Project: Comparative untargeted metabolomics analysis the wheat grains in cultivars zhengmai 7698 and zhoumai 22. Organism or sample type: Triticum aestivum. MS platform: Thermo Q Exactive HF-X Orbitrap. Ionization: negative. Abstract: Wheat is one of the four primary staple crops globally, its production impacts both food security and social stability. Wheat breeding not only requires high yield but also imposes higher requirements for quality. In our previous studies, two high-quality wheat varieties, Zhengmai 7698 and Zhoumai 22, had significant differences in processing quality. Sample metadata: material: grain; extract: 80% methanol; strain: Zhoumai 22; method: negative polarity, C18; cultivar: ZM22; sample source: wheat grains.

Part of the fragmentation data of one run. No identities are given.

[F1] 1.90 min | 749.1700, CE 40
#m/z (Th) | Relative %
710.2833 | 16
710.1593 | 28
311.7564 | 15
300.9957 | 100
251.1040 | 13
79.9442 | 11
71.9996 | 11
54.9295 | 11

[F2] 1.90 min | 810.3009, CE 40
#m/z (Th) | Relative %
318.9263 | 32
301.0400 | 35
300.9796 | 100
300.9198 | 29
125.1010 | 31
71.0246 | 26

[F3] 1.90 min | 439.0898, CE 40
#m/z (Th) | Relative %
439.0926 | 8
353.3564 | 5
301.0228 | 10
300.9816 | 43
297.2410 | 6
112.9215 | 4
96.9696 | 100
96.9601 | 96
78.9587 | 30

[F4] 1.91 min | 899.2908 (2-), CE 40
#m/z (Th) | Relative %
341.4454 | 10
309.5826 | 12
300.9828 | 61
292.9932 | 11
249.2211 | 10
221.5290 | 12
213.4901 | 91
213.4637 | 100

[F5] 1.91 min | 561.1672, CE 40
#m/z (Th) | Relative %
561.1690 | 63
300.9853 | 100
159.8004 | 13
126.1132 | 13
96.9694 | 21
96.9589 | 84
89.0236 | 15

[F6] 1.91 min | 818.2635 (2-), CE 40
#m/z (Th) | Relative %
827.9398 | 13
563.8912 | 14
464.9178 | 13
300.9798 | 40
266.8112 | 15
216.7446 | 100
216.7193 | 20
156.3436 | 15
125.0699 | 13

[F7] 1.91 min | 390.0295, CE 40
#m/z (Th) | Relative %
390.0351 | 27
344.0243 | 100
301.0072 | 31
298.0382 | 43
214.7661 | 51

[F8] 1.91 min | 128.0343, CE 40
#m/z (Th) | Relative %
114.9955 | 81
113.8459 | 74
108.0891 | 81
98.0105 | 78
98.0007 | 73
97.9589 | 83
92.9568 | 100
91.0183 | 92
88.0218 | 86
81.9920 | 85
80.9410 | 87
77.0103 | 96
70.0026 | 76
59.9870 | 77
57.9227 | 76
56.0256 | 74
53.0758 | 76
51.9703 | 73

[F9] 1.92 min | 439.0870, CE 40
#m/z (Th) | Relative %
439.0905 | 6
300.9982 | 11
268.1543 | 5
214.2387 | 28
186.1304 | 5
170.9821 | 6
103.8902 | 5
96.9692 | 100
96.9597 | 87
78.9579 | 32

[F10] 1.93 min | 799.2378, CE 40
#m/z (Th) | Relative %
647.7797 | 27
300.9984 | 49
218.0726 | 68
218.0467 | 100
159.0960 | 23

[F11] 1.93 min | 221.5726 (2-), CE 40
#m/z (Th) | Relative %
300.9827 | 19
216.6864 | 100
216.6652 | 19
206.0237 | 18
192.9298 | 24
191.0005 | 13
141.0193 | 17
131.0347 | 21
129.0196 | 17
113.0021 | 45
101.0244 | 34
92.9947 | 54
89.0239 | 15
87.0084 | 17
85.0292 | 14
71.0134 | 39
62.3873 | 26
59.0132 | 35

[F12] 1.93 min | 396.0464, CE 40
#m/z (Th) | Relative %
350.0466 | 100
328.0627 | 94
300.9763 | 44
255.1034 | 26
210.9542 | 25
155.0839 | 27
150.0174 | 27
87.9465 | 22
53.0224 | 24

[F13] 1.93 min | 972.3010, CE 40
#m/z (Th) | Relative %
765.3353 | 19
325.2500 | 16
300.9843 | 40
217.8901 | 100
143.0842 | 23

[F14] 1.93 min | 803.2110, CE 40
#m/z (Th) | Relative %
591.9284 | 22
406.8878 | 25
301.0104 | 25
300.9785 | 33
298.0074 | 23
216.9412 | 73
216.9144 | 100
164.8170 | 22
108.9733 | 23
79.9950 | 21

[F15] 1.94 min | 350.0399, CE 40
#m/z (Th) | Relative %
350.0398 | 100
316.0618 | 14
304.0571 | 39
300.9808 | 28
266.2322 | 13
261.2093 | 13
181.9907 | 52
167.0455 | 33
160.0081 | 22
144.0463 | 16
128.0354 | 34
70.8994 | 11

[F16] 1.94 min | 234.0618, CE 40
#m/z (Th) | Relative %
234.0635 | 100
216.0542 | 52
161.0975 | 44
128.0347 | 86
89.0239 | 53
65.9824 | 38

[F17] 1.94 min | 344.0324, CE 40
#m/z (Th) | Relative %
344.0319 | 100
310.0441 | 12
300.9839 | 13
298.0397 | 9
266.0586 | 11
254.0573 | 9
237.0305 | 12
223.0141 | 8
215.8782 | 59
212.0691 | 9
197.0357 | 11
183.0186 | 11
168.0796 | 5
168.0060 | 5
165.9920 | 17
159.1159 | 6
128.0355 | 22
80.9970 | 5

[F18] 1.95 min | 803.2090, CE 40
#m/z (Th) | Relative %
343.9047 | 31
300.9910 | 100
89.0408 | 30
69.0531 | 34

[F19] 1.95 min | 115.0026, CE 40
#m/z (Th) | Relative %
98.4196 | 52
71.0129 | 68
62.4118 | 100
55.9840 | 51

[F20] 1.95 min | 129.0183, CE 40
#m/z (Th) | Relative %
129.0186 | 49
102.8804 | 20
101.0239 | 34
85.0285 | 100

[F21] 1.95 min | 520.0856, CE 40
#m/z (Th) | Relative %
410.1629 | 16
213.1761 | 15
191.0190 | 100
165.0576 | 17
116.9595 | 17
111.0089 | 48
76.0917 | 17

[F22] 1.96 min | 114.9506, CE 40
#m/z (Th) | Relative %
91.7636 | 25
87.2974 | 24
86.2461 | 25
74.9238 | 31
71.0133 | 100
67.1660 | 22
63.4996 | 23
62.3782 | 39
60.6985 | 24
56.4014 | 27

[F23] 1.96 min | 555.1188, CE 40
#m/z (Th) | Relative %
301.0216 | 33
300.9792 | 100
261.0836 | 19
213.0040 | 70
127.0017 | 22
87.0084 | 45

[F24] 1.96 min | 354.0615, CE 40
#m/z (Th) | Relative %
354.0615 | 100
336.0545 | 28
301.0056 | 26
300.9723 | 15
182.0131 | 13
143.0470 | 38
96.9596 | 12
80.9647 | 41
61.0643 | 15

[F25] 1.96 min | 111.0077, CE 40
#m/z (Th) | Relative %
111.0084 | 77
100.2091 | 58
72.2087 | 60
62.4007 | 100
52.4731 | 54

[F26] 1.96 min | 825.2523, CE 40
#m/z (Th) | Relative %
709.4394 | 59
647.6713 | 20
336.9702 | 18
301.0109 | 100
300.9671 | 66
226.9061 | 19

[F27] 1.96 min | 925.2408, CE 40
#m/z (Th) | Relative %
884.4424 | 12
749.3122 | 9
446.7886 | 10
429.2784 | 11
300.9839 | 22
233.8256 | 10
215.8803 | 100

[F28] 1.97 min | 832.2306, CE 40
#m/z (Th) | Relative %
734.2565 | 12
657.9551 | 13
636.6226 | 16
519.5510 | 12
300.9908 | 27
246.0573 | 13
216.9487 | 100

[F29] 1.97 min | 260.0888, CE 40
#m/z (Th) | Relative %
260.0902 | 61
242.0816 | 100
216.9389 | 70
216.9006 | 22
155.9847 | 25
148.0042 | 24
141.0671 | 30
128.0356 | 86
119.0506 | 22
115.0037 | 35
74.0241 | 32
59.8865 | 19

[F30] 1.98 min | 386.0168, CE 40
#m/z (Th) | Relative %
350.0452 | 15
328.0630 | 26
300.9829 | 41
214.0487 | 41
214.0225 | 100
98.0630 | 9
54.0739 | 8
